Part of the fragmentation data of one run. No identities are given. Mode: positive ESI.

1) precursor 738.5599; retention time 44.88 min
183.970	49
185.110	6
375.331	12
496.397	5
579.529	5
597.568	49
664.578	8
678.671	7
679.514	29
680.556	100
700.477	40
701.519	14
720.524	33
721.563	8

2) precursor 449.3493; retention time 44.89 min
99.089	21
100.110	12
141.101	80
142.098	67
143.103	15
149.086	4
289.208	32
290.160	100
291.133	96
308.248	22
309.115	20
391.179	15
431.439	5

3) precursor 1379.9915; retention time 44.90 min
518.545	5
641.492	5
642.409	8
678.538	64
692.533	12
693.563	5
700.525	22
701.538	46
702.517	100
716.619	9
861.653	9
885.610	4

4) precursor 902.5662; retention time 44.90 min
184.053	16
468.879	15
578.268	20
603.779	30
625.552	14
642.514	16
678.493	65
694.846	16
717.616	16
719.581	21
842.667	34
843.583	43
884.614	100
885.837	52

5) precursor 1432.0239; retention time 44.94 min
678.546	77
679.538	5
692.613	11
753.748	7
754.560	100
768.576	14
861.678	5
937.629	7
1373.000	5

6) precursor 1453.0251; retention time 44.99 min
675.685	6
678.650	54
679.693	26
680.581	8
681.667	7
701.562	6
772.573	7
773.879	22
774.647	51
775.628	100
778.543	8
789.543	9
861.763	7
958.801	8

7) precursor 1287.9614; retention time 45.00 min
104.106	12
184.072	100
185.076	13
609.464	6

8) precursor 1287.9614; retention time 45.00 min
590.559	7
591.599	12
608.495	34
609.498	52
610.501	25
623.517	8
678.519	54
679.535	100
680.542	64
692.615	6
693.569	9
781.638	17
782.648	38
783.667	30

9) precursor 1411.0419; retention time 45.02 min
678.491	81
679.491	14
680.507	6
692.537	12
732.562	6
733.621	10
734.571	100
748.580	11
861.636	5
917.720	4
1353.036	5

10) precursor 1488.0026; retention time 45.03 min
678.558	67
679.572	9
680.638	11
692.544	13
734.560	5
754.536	5
792.760	8
808.743	15
809.591	20
810.562	100
824.661	10
861.673	6
1401.120	4
1429.049	11

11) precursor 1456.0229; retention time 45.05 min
678.540	66
679.539	85
680.505	37
692.529	5
693.582	10
694.587	5
778.561	61
779.539	100
780.532	88
792.563	6
793.526	16
794.627	10
963.617	6
1399.014	9

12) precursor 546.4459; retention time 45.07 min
346.083	7
447.371	100
528.552	18
529.411	23
546.452	7

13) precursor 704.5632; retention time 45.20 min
184.072	100
185.075	26
186.076	20

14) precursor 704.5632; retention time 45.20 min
184.059	100
185.006	38
186.027	26
645.453	8
686.557	16

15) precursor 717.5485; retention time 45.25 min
183.990	100
184.861	4
658.416	22
699.583	18

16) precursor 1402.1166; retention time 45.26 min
701.584	100
702.574	70
884.628	57
885.634	48

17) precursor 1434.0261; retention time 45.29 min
678.530	70
679.550	85
680.629	49
693.613	10
732.641	8
733.651	10
754.590	51
755.574	100
756.563	90
768.678	8
769.614	11
770.585	16
916.745	9
1374.962	11

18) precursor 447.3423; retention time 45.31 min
85.092	14
99.116	12
141.098	59
289.066	100
307.129	19

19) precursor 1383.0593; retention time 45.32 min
124.999	5
184.072	100
185.076	19
186.076	11

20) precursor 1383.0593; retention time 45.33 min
678.544	32
679.522	68
680.554	80
681.564	55
701.575	20
702.569	65
703.602	78
704.580	58
705.545	30
861.569	24
862.590	66
863.574	100
864.571	94
865.585	33

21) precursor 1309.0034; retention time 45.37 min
590.465	12
608.493	47
622.585	6
701.568	100
791.509	56
804.673	26

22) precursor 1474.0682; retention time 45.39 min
678.564	36
679.618	16
701.663	35
702.660	44
772.633	26
773.707	43
794.644	23
795.474	26
796.512	100
810.690	11
955.601	43
956.580	61
1040.189	10
1145.911	10

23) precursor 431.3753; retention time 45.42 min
163.026	13
164.037	19
165.003	100
166.009	78
167.034	35
205.067	12
206.041	18
207.068	9
220.149	9
318.931	27
320.858	32
402.227	10
403.316	37
413.337	62

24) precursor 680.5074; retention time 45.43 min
184.072	100
185.076	28
186.076	13

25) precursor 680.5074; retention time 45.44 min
184.007	100
185.003	34
186.038	14

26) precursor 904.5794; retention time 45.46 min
599.692	16
601.850	20
605.685	36
618.538	16
650.521	23
679.619	100
700.631	44
710.606	23
722.167	18
729.566	28
845.748	22
846.752	20
886.015	20
886.839	18

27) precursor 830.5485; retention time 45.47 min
183.984	100
184.999	23
186.017	5
645.495	13
771.536	9
812.572	5

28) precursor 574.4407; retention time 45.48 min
227.177	5
229.181	100
293.211	15
311.178	26
385.321	19
539.600	6
556.379	9
557.524	55

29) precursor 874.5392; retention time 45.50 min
183.986	29
269.283	6
575.657	11
613.646	15
614.535	76
675.572	26
678.572	10
679.483	31
680.574	86
681.508	5
689.690	100
787.510	11
815.518	11
856.812	7

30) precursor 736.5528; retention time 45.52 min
184.092	19
185.075	5
595.439	91
596.351	5
678.485	100

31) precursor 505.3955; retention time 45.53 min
184.101	36
187.228	19
253.219	16
283.125	32
331.271	21
346.307	16
363.273	44
445.263	43
446.520	16
447.369	69
460.457	44
487.397	100
488.162	19
489.077	46

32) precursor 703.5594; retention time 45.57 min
184.010	100
184.994	32
186.022	14
685.577	16

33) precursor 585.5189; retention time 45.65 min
157.060	10
184.126	10
199.105	10
203.180	33
225.181	12
241.209	13
263.305	10
269.164	100
271.305	11
281.271	34
287.245	19
299.263	14
353.378	17
568.408	9

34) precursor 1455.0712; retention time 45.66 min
678.525	63
692.552	12
701.564	7
702.636	5
754.531	13
755.624	14
778.529	100
792.567	12
937.759	12
938.615	12
961.624	4
1396.906	4

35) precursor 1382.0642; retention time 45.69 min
678.518	49
679.523	88
680.514	66
681.524	21
693.547	9
694.533	6
701.563	30
702.587	74
703.545	69
704.517	26
861.559	33
862.610	90
863.581	100
864.575	39

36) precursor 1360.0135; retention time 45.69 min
124.999	4
184.072	100
185.076	23
186.076	13

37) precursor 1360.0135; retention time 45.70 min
678.560	29
679.539	78
680.543	100
681.510	64
682.497	19
693.618	8
694.549	16
695.566	8
863.638	6
864.709	6
1300.981	6

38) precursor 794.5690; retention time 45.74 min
184.021	84
339.302	5
609.573	100
653.641	4
735.556	12
776.473	5

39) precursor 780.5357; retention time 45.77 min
183.995	100
185.018	20
185.997	8
454.472	4
563.568	5
593.341	11
622.399	7
638.496	4
639.555	4
721.459	8
762.494	7

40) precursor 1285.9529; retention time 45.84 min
104.106	13
184.072	100
608.461	13
678.502	4

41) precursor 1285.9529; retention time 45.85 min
590.509	10
608.464	50
622.457	9
678.502	100
692.587	7
781.610	34

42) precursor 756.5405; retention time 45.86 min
184.016	100
185.013	27
186.020	10
262.046	6
615.580	10
697.562	21
738.616	5

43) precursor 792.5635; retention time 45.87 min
184.024	36
310.256	18
385.258	100
390.360	4
408.248	17
437.337	6
575.600	5
607.623	16
651.525	42
732.681	6
733.495	7
734.582	8
774.560	35

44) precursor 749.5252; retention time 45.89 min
183.992	100
184.973	15
339.380	8
363.309	6
364.307	8
365.309	8
422.378	11
496.471	6
497.353	6
564.588	32
608.604	9
690.428	20
691.541	8
731.568	31

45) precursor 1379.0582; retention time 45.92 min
678.554	86
679.547	53
692.579	9
693.574	5
701.619	71
702.578	53
861.608	100
862.577	69

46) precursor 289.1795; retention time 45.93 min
106.122	28
121.095	9
163.053	7
165.088	20
188.031	9
203.191	8
205.079	9
229.271	18
243.138	9
244.077	10
256.202	8
261.251	15
271.120	100
272.194	8

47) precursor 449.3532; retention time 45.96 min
85.055	20
99.080	21
141.095	57
142.090	56
143.090	14
148.986	7
289.187	42
290.157	88
291.128	100
308.154	18
309.189	24
313.357	7
391.279	8
431.326	21

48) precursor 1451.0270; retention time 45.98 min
678.505	76
679.579	82
701.725	9
703.721	18
734.682	9
772.042	12
772.683	74
773.594	100
786.629	9
932.798	10
933.747	25
1100.977	8
1113.390	10
1392.101	15

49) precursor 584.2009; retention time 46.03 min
237.023	16
238.031	6
238.998	11
373.052	4
535.070	100

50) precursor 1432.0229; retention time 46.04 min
678.519	83
692.556	10
704.534	8
728.611	8
754.546	100
768.560	17
937.681	7
1373.047	4

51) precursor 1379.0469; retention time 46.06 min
678.506	83
692.538	10
701.590	75
861.590	100

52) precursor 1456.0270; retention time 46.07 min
678.505	42
679.548	82
680.529	35
692.650	7
693.609	10
704.541	46
718.672	7
754.646	55
778.563	43
779.583	100
780.570	78
793.667	11
794.620	11
1399.102	11

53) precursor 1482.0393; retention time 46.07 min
678.527	53
692.523	7
704.512	77
718.619	9
778.565	100
792.568	12
804.555	81
818.689	7
861.578	4
961.653	6
987.589	4
1422.996	8

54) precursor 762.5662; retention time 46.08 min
184.002	34
577.544	10
603.617	10
621.551	100
702.586	4
704.509	29
744.559	9

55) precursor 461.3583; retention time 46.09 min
83.112	15
99.053	38
141.069	76
149.013	12
155.087	45
167.054	14
289.073	68
303.088	43
307.156	100
321.172	92
443.425	7

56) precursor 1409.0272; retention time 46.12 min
704.526	97
705.518	100
706.226	5
718.535	12
719.533	13
887.568	4
888.564	6
1350.058	5

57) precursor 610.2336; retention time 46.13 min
104.107	55
105.110	11
184.072	100
185.075	22
186.076	5
221.083	4
355.068	22
591.455	15
592.456	5

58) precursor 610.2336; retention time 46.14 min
183.989	20
185.064	5
355.060	23
591.588	100
592.517	47

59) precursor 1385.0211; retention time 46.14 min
678.534	53
679.544	95
680.564	72
681.564	19
693.582	11
694.552	11
704.554	50
705.574	100
706.558	91
707.552	29
719.571	11
720.555	14
1325.066	7
1325.972	8

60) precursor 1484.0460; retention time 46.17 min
678.465	11
679.573	16
704.478	51
705.506	70
706.541	38
719.517	11
778.527	50
779.555	100
780.552	60
793.550	15
804.567	13
805.523	23
806.601	18
1425.034	11

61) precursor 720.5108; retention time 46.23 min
184.057	100
535.628	5
661.434	11
702.583	38

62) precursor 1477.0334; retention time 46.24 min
478.414	12
678.553	15
679.594	34
703.932	16
704.545	36
705.417	12
772.548	23
773.585	100
799.570	49
862.696	13
959.819	13
1124.935	14
1340.320	11
1418.103	12

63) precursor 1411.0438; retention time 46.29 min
704.527	43
705.524	95
706.516	100
707.535	45
718.558	6
719.527	13
720.595	12
721.565	6
889.580	7
1352.011	7

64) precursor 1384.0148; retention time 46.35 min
678.536	75
679.505	93
680.519	33
692.620	10
693.532	13
704.550	70
705.541	100
706.552	42
718.526	11
719.554	12
720.634	7
888.703	5
889.670	5
1325.025	9

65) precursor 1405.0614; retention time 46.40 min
701.584	61
704.523	84
718.509	9
887.579	100

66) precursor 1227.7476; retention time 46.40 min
524.414	39
678.512	9
704.660	100
705.542	17
706.682	17
707.631	12
718.516	13
807.631	24
833.532	9
903.572	9
943.693	11
1088.544	12
1167.944	20
1168.661	17

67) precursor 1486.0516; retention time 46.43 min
704.529	58
705.570	74
706.583	91
707.614	54
708.600	18
720.568	10
778.554	25
779.568	77
780.548	100
781.575	95
782.584	67
794.675	16
795.615	13
1427.038	20

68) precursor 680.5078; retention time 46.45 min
184.072	100
185.076	29
186.076	14

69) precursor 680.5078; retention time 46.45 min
184.001	100
184.978	33
185.987	15

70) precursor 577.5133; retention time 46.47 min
123.078	5
135.181	9
137.038	6
149.103	4
151.160	4
165.169	6
239.159	37
247.230	15
265.158	76
303.178	5
321.280	30
503.469	13
559.623	4
577.506	100

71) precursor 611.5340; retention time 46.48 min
199.122	16
203.135	21
269.152	42
270.177	41
281.200	45
282.211	26
307.222	31
308.233	34
355.020	49
356.065	45
357.039	100
563.025	61
594.534	32
595.368	30

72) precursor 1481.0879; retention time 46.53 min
701.804	33
702.578	69
777.008	15
778.546	15
779.555	84
780.600	60
781.504	8
792.767	16
794.636	12
885.212	9
960.718	11
961.698	15
962.650	92
963.698	100

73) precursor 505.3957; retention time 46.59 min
223.100	35
281.118	73
282.166	88
283.071	100
343.077	44
351.373	38
445.447	36
446.458	47
447.444	36
449.305	37
487.488	81
488.549	51
496.547	55
497.527	63

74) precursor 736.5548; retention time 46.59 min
184.003	83
185.020	6
551.533	80
595.472	100
678.548	15
718.541	15

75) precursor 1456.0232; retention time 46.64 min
678.560	80
679.593	83
692.684	15
693.524	5
705.670	5
778.587	80
779.647	100
780.730	9
793.574	18
862.771	8
863.627	10
962.667	14
981.702	4
1105.029	30

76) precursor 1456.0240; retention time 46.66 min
678.526	67
692.543	9
752.586	5
778.531	100
779.459	4
792.558	13
961.576	6
1396.921	5

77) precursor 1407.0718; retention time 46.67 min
702.501	6
703.597	5
704.538	100
705.649	11
706.636	6
718.579	9
887.712	7
888.615	12
889.673	7

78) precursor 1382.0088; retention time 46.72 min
678.531	87
692.549	15
704.549	100
705.561	4
718.637	13
861.669	4
887.712	9
1322.961	5

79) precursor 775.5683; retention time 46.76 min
184.013	100
184.966	7
590.561	18
757.558	13

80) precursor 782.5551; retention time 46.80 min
184.063	100
185.033	22
186.040	10
641.538	14

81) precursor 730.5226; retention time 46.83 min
184.072	100
185.076	20
186.076	10

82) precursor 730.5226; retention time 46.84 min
183.988	100
184.983	27
186.009	12
671.514	5

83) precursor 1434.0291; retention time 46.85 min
704.534	59
705.521	87
706.545	44
718.557	9
719.532	10
720.608	9
728.503	55
729.533	100
730.509	56
742.510	7
743.544	13
744.544	9
912.647	6
1374.954	11

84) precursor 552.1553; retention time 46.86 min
123.062	4
137.101	4
221.213	5
237.038	100
239.167	45
240.174	5
503.054	24
534.381	7
535.143	12

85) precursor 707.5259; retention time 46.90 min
184.004	100
185.011	48
186.017	31
186.995	6

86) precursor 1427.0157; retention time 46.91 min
540.497	26
543.483	12
664.651	15
704.509	35
705.760	16
706.603	33
720.486	34
721.535	52
722.571	48
723.540	29
726.488	44
947.977	17
1075.323	100
1368.024	23

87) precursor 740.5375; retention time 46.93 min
183.998	37
185.078	5
377.188	10
571.549	6
599.528	100
604.586	4
617.497	9
681.462	14
722.604	25

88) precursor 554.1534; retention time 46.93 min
237.052	100
238.037	44
239.054	82
240.216	15
241.177	8
505.066	47
536.455	14
537.187	28

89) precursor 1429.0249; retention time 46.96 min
496.423	5
651.373	5
701.595	81
702.256	5
706.584	6
724.510	5
728.545	75
729.380	4
742.526	8
884.755	12
911.617	100
1076.662	10

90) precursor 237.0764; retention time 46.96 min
116.967	37
134.978	4
195.035	30
223.062	8
237.078	100

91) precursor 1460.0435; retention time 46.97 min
679.644	12
704.506	52
705.514	70
706.511	43
719.518	10
728.529	10
732.543	12
754.584	49
755.569	100
756.555	68
769.553	11
781.641	12
782.578	13
1401.011	10

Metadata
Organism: Mus musculus
Run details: material: lung; method: LC-MS/MS lipidomics, HSS T3 column, Velos Orbitrap, positive mode; strain: C57BL/6J
Data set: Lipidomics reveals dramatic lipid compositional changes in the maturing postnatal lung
